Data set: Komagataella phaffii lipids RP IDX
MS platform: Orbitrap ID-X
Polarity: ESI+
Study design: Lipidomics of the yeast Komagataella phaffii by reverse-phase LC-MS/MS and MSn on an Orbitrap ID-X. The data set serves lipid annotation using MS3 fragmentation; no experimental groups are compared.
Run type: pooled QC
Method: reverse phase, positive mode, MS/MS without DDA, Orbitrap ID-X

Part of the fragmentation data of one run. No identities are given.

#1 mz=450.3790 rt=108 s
{"peakList": [
  {"peak_mz": 80.9477, "ab": 26.4},
  {"peak_mz": 202.0777, "ab": 5.4},
  {"peak_mz": 212.2371, "ab": 30.1},
  {"peak_mz": 282.7039, "ab": 14.2},
  {"peak_mz": 300.2893, "ab": 13.7},
  {"peak_mz": 450.3801, "ab": 100.0}
]}

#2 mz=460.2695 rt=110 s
{"peakList": [
  {"peak_mz": 119.0853, "ab": 55.8},
  {"peak_mz": 120.0887, "ab": 21.7},
  {"peak_mz": 147.1044, "ab": 15.8},
  {"peak_mz": 202.0777, "ab": 4.2},
  {"peak_mz": 416.2164, "ab": 100.0}
]}

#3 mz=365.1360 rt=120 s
{"peakList": [
  {"peak_mz": 78.0183, "ab": 12.4},
  {"peak_mz": 80.9477, "ab": 21.2},
  {"peak_mz": 147.0964, "ab": 14.0},
  {"peak_mz": 147.1075, "ab": 17.1},
  {"peak_mz": 202.0777, "ab": 4.2},
  {"peak_mz": 316.0596, "ab": 10.9},
  {"peak_mz": 365.1367, "ab": 100.0}
]}

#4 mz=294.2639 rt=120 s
{"peakList": [
  {"peak_mz": 66.9142, "ab": 10.4},
  {"peak_mz": 74.0962, "ab": 24.7},
  {"peak_mz": 80.9478, "ab": 17.3},
  {"peak_mz": 147.0988, "ab": 18.0},
  {"peak_mz": 147.1104, "ab": 24.8},
  {"peak_mz": 171.1388, "ab": 14.5},
  {"peak_mz": 202.0777, "ab": 4.7},
  {"peak_mz": 202.2431, "ab": 11.6},
  {"peak_mz": 203.1063, "ab": 17.7},
  {"peak_mz": 221.1175, "ab": 100.0},
  {"peak_mz": 277.1809, "ab": 19.1}
]}

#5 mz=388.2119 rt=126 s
{"peakList": [
  {"peak_mz": 80.9476, "ab": 50.5},
  {"peak_mz": 147.1064, "ab": 100.0},
  {"peak_mz": 166.0204, "ab": 47.7},
  {"peak_mz": 202.0777, "ab": 16.3},
  {"peak_mz": 216.2031, "ab": 46.6},
  {"peak_mz": 223.0629, "ab": 75.4},
  {"peak_mz": 371.2290, "ab": 58.6},
  {"peak_mz": 374.1194, "ab": 50.0}
]}

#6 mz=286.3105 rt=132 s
{"peakList": [
  {"peak_mz": 60.9240, "ab": 53.1},
  {"peak_mz": 90.0912, "ab": 70.2},
  {"peak_mz": 95.0799, "ab": 56.2},
  {"peak_mz": 147.0950, "ab": 62.3},
  {"peak_mz": 147.1081, "ab": 100.0},
  {"peak_mz": 185.1161, "ab": 58.4},
  {"peak_mz": 202.0777, "ab": 20.4}
]}

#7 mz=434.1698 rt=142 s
{"peakList": [
  {"peak_mz": 65.0208, "ab": 5.7},
  {"peak_mz": 80.9478, "ab": 12.1},
  {"peak_mz": 142.9688, "ab": 6.3},
  {"peak_mz": 202.0777, "ab": 2.0},
  {"peak_mz": 240.2324, "ab": 100.0},
  {"peak_mz": 246.8344, "ab": 6.0},
  {"peak_mz": 274.7734, "ab": 5.9}
]}

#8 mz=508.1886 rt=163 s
{"peakList": [
  {"peak_mz": 72.9289, "ab": 11.2},
  {"peak_mz": 94.8701, "ab": 12.0},
  {"peak_mz": 147.1026, "ab": 13.0},
  {"peak_mz": 167.0551, "ab": 37.8},
  {"peak_mz": 202.0777, "ab": 4.7},
  {"peak_mz": 223.0636, "ab": 65.9},
  {"peak_mz": 297.0831, "ab": 100.0},
  {"peak_mz": 302.8863, "ab": 12.7},
  {"peak_mz": 371.1021, "ab": 98.5},
  {"peak_mz": 445.1207, "ab": 22.8},
  {"peak_mz": 463.1317, "ab": 20.8},
  {"peak_mz": 499.8869, "ab": 13.4},
  {"peak_mz": 508.1859, "ab": 36.8}
]}

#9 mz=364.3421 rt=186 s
{"peakList": [
  {"peak_mz": 66.0280, "ab": 9.8},
  {"peak_mz": 108.1129, "ab": 15.4},
  {"peak_mz": 151.0964, "ab": 33.2},
  {"peak_mz": 202.0777, "ab": 3.7},
  {"peak_mz": 319.2851, "ab": 88.7},
  {"peak_mz": 364.3429, "ab": 100.0}
]}

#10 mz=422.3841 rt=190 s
{"peakList": [
  {"peak_mz": 70.0632, "ab": 6.8},
  {"peak_mz": 88.0789, "ab": 6.8},
  {"peak_mz": 161.9333, "ab": 6.8},
  {"peak_mz": 192.1116, "ab": 6.8},
  {"peak_mz": 195.1230, "ab": 21.6},
  {"peak_mz": 202.0777, "ab": 2.8},
  {"peak_mz": 377.3269, "ab": 63.4},
  {"peak_mz": 422.3852, "ab": 100.0}
]}

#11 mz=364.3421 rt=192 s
{"peakList": [
  {"peak_mz": 61.7859, "ab": 22.9},
  {"peak_mz": 123.3676, "ab": 23.9},
  {"peak_mz": 147.1103, "ab": 24.8},
  {"peak_mz": 173.4416, "ab": 100.0},
  {"peak_mz": 202.0777, "ab": 8.6},
  {"peak_mz": 319.2854, "ab": 44.8}
]}

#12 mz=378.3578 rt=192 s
{"peakList": [
  {"peak_mz": 80.9476, "ab": 20.4},
  {"peak_mz": 136.1301, "ab": 12.0},
  {"peak_mz": 147.1022, "ab": 23.6},
  {"peak_mz": 151.0969, "ab": 20.9},
  {"peak_mz": 194.2236, "ab": 12.9},
  {"peak_mz": 195.1232, "ab": 15.4},
  {"peak_mz": 200.0831, "ab": 11.5},
  {"peak_mz": 202.0777, "ab": 4.5},
  {"peak_mz": 333.3014, "ab": 35.1},
  {"peak_mz": 378.3582, "ab": 100.0}
]}

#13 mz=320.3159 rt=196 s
{"peakList": [
  {"peak_mz": 80.9473, "ab": 100.0},
  {"peak_mz": 91.0682, "ab": 26.2},
  {"peak_mz": 136.0818, "ab": 29.4},
  {"peak_mz": 147.1005, "ab": 29.8},
  {"peak_mz": 147.1126, "ab": 42.6},
  {"peak_mz": 176.2204, "ab": 25.0},
  {"peak_mz": 191.8746, "ab": 29.0},
  {"peak_mz": 202.0777, "ab": 8.9},
  {"peak_mz": 211.0497, "ab": 28.2}
]}

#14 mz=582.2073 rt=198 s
{"peakList": [
  {"peak_mz": 152.8921, "ab": 6.0},
  {"peak_mz": 202.0777, "ab": 2.3},
  {"peak_mz": 223.0638, "ab": 15.6},
  {"peak_mz": 371.1023, "ab": 100.0},
  {"peak_mz": 414.7979, "ab": 7.2},
  {"peak_mz": 582.2072, "ab": 45.2}
]}

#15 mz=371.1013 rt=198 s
{"peakList": [
  {"peak_mz": 62.9901, "ab": 1.9},
  {"peak_mz": 73.0468, "ab": 2.6},
  {"peak_mz": 80.9479, "ab": 3.2},
  {"peak_mz": 91.0571, "ab": 4.7},
  {"peak_mz": 128.8903, "ab": 1.7},
  {"peak_mz": 129.0550, "ab": 2.1},
  {"peak_mz": 147.0974, "ab": 2.9},
  {"peak_mz": 147.1101, "ab": 2.9},
  {"peak_mz": 147.1232, "ab": 2.4},
  {"peak_mz": 170.8998, "ab": 2.1},
  {"peak_mz": 226.7918, "ab": 2.0},
  {"peak_mz": 285.0099, "ab": 12.6},
  {"peak_mz": 354.3014, "ab": 36.5},
  {"peak_mz": 355.0207, "ab": 4.2},
  {"peak_mz": 355.0710, "ab": 100.0},
  {"peak_mz": 371.1031, "ab": 11.9}
]}

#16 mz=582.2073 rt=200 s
{"peakList": [
  {"peak_mz": 142.9792, "ab": 7.3},
  {"peak_mz": 202.0777, "ab": 2.2},
  {"peak_mz": 219.8563, "ab": 5.8},
  {"peak_mz": 223.0637, "ab": 17.3},
  {"peak_mz": 293.0148, "ab": 5.9},
  {"peak_mz": 371.1018, "ab": 100.0},
  {"peak_mz": 392.2588, "ab": 6.4},
  {"peak_mz": 582.2047, "ab": 40.7}
]}

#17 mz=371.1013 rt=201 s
{"peakList": [
  {"peak_mz": 80.9476, "ab": 1.9},
  {"peak_mz": 84.0325, "ab": 1.7},
  {"peak_mz": 91.0573, "ab": 4.9},
  {"peak_mz": 104.0612, "ab": 2.0},
  {"peak_mz": 129.0538, "ab": 2.1},
  {"peak_mz": 144.9346, "ab": 1.9},
  {"peak_mz": 147.0200, "ab": 2.0},
  {"peak_mz": 147.1089, "ab": 2.7},
  {"peak_mz": 180.0335, "ab": 1.8},
  {"peak_mz": 222.1488, "ab": 2.1},
  {"peak_mz": 250.0896, "ab": 2.2},
  {"peak_mz": 285.0100, "ab": 16.0},
  {"peak_mz": 354.3005, "ab": 48.0},
  {"peak_mz": 355.0703, "ab": 100.0},
  {"peak_mz": 371.1012, "ab": 16.3}
]}

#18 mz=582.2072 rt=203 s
{"peakList": [
  {"peak_mz": 91.1144, "ab": 8.5},
  {"peak_mz": 202.0777, "ab": 2.9},
  {"peak_mz": 335.9375, "ab": 9.7},
  {"peak_mz": 371.1020, "ab": 100.0},
  {"peak_mz": 503.0270, "ab": 9.1},
  {"peak_mz": 582.2081, "ab": 54.9}
]}

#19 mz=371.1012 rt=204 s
{"peakList": [
  {"peak_mz": 80.9475, "ab": 3.7},
  {"peak_mz": 91.0573, "ab": 3.3},
  {"peak_mz": 147.1000, "ab": 2.4},
  {"peak_mz": 285.0099, "ab": 11.0},
  {"peak_mz": 354.2526, "ab": 4.6},
  {"peak_mz": 354.3011, "ab": 59.9},
  {"peak_mz": 355.0709, "ab": 100.0},
  {"peak_mz": 371.1028, "ab": 13.0}
]}

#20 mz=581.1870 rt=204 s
{"peakList": [
  {"peak_mz": 100.9836, "ab": 77.9},
  {"peak_mz": 147.1158, "ab": 100.0},
  {"peak_mz": 202.0777, "ab": 31.5},
  {"peak_mz": 308.8530, "ab": 80.0}
]}

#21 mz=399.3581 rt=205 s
{"peakList": [
  {"peak_mz": 80.9476, "ab": 14.1},
  {"peak_mz": 117.9764, "ab": 12.4},
  {"peak_mz": 147.0967, "ab": 16.9},
  {"peak_mz": 147.1094, "ab": 21.6},
  {"peak_mz": 202.0777, "ab": 4.8},
  {"peak_mz": 216.9261, "ab": 16.8},
  {"peak_mz": 228.1962, "ab": 13.3},
  {"peak_mz": 272.9497, "ab": 15.9},
  {"peak_mz": 336.3259, "ab": 34.8},
  {"peak_mz": 354.3009, "ab": 100.0},
  {"peak_mz": 354.3431, "ab": 27.2},
  {"peak_mz": 365.9307, "ab": 15.2},
  {"peak_mz": 381.3199, "ab": 17.0},
  {"peak_mz": 399.3578, "ab": 34.6}
]}

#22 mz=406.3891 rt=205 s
{"peakList": [
  {"peak_mz": 74.0961, "ab": 100.0},
  {"peak_mz": 105.8524, "ab": 10.6},
  {"peak_mz": 202.0777, "ab": 3.9}
]}

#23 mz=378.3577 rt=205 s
{"peakList": [
  {"peak_mz": 80.9477, "ab": 67.0},
  {"peak_mz": 82.4604, "ab": 37.6},
  {"peak_mz": 89.5582, "ab": 36.2},
  {"peak_mz": 173.4374, "ab": 100.0},
  {"peak_mz": 202.0777, "ab": 13.2},
  {"peak_mz": 223.8144, "ab": 40.2},
  {"peak_mz": 298.6027, "ab": 37.0}
]}

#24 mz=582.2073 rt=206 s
{"peakList": [
  {"peak_mz": 202.0777, "ab": 4.8},
  {"peak_mz": 315.0971, "ab": 13.8},
  {"peak_mz": 371.1023, "ab": 100.0},
  {"peak_mz": 479.2785, "ab": 15.6},
  {"peak_mz": 582.2114, "ab": 29.9}
]}

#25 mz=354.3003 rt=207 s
{"peakList": [
  {"peak_mz": 71.0854, "ab": 10.7},
  {"peak_mz": 80.9475, "ab": 15.9},
  {"peak_mz": 81.0698, "ab": 15.0},
  {"peak_mz": 83.0853, "ab": 13.5},
  {"peak_mz": 85.1008, "ab": 12.4},
  {"peak_mz": 95.0852, "ab": 21.9},
  {"peak_mz": 97.1009, "ab": 23.4},
  {"peak_mz": 98.0598, "ab": 34.1},
  {"peak_mz": 109.1009, "ab": 19.6},
  {"peak_mz": 111.1165, "ab": 11.0},
  {"peak_mz": 116.0704, "ab": 100.0},
  {"peak_mz": 147.1097, "ab": 10.0},
  {"peak_mz": 202.0777, "ab": 2.7},
  {"peak_mz": 354.3020, "ab": 53.6}
]}

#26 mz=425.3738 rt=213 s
{"peakList": [
  {"peak_mz": 106.0206, "ab": 10.4},
  {"peak_mz": 202.0777, "ab": 3.7},
  {"peak_mz": 212.1874, "ab": 10.3},
  {"peak_mz": 288.9233, "ab": 17.9},
  {"peak_mz": 380.3171, "ab": 100.0},
  {"peak_mz": 425.3752, "ab": 36.2}
]}

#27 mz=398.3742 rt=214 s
{"peakList": [
  {"peak_mz": 64.0238, "ab": 10.2},
  {"peak_mz": 80.9476, "ab": 15.0},
  {"peak_mz": 147.1037, "ab": 16.1},
  {"peak_mz": 147.1174, "ab": 12.7},
  {"peak_mz": 202.0777, "ab": 4.6},
  {"peak_mz": 222.1420, "ab": 11.5},
  {"peak_mz": 252.7900, "ab": 11.3},
  {"peak_mz": 328.7462, "ab": 12.4},
  {"peak_mz": 381.3202, "ab": 100.0}
]}

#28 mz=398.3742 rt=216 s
{"peakList": [
  {"peak_mz": 80.9478, "ab": 23.0},
  {"peak_mz": 116.9159, "ab": 22.0},
  {"peak_mz": 147.0981, "ab": 24.5},
  {"peak_mz": 147.1118, "ab": 29.5},
  {"peak_mz": 161.1901, "ab": 22.3},
  {"peak_mz": 202.0777, "ab": 8.1},
  {"peak_mz": 381.3203, "ab": 100.0}
]}

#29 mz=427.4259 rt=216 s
{"peakList": [
  {"peak_mz": 74.0961, "ab": 72.3},
  {"peak_mz": 125.1477, "ab": 5.6},
  {"peak_mz": 202.0777, "ab": 2.1},
  {"peak_mz": 269.2103, "ab": 6.2},
  {"peak_mz": 324.3268, "ab": 100.0}
]}

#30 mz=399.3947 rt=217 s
{"peakList": [
  {"peak_mz": 82.9230, "ab": 21.1},
  {"peak_mz": 147.1032, "ab": 31.1},
  {"peak_mz": 147.1161, "ab": 26.9},
  {"peak_mz": 202.0777, "ab": 8.7},
  {"peak_mz": 212.2004, "ab": 23.6},
  {"peak_mz": 336.3276, "ab": 86.0},
  {"peak_mz": 354.3378, "ab": 100.0}
]}
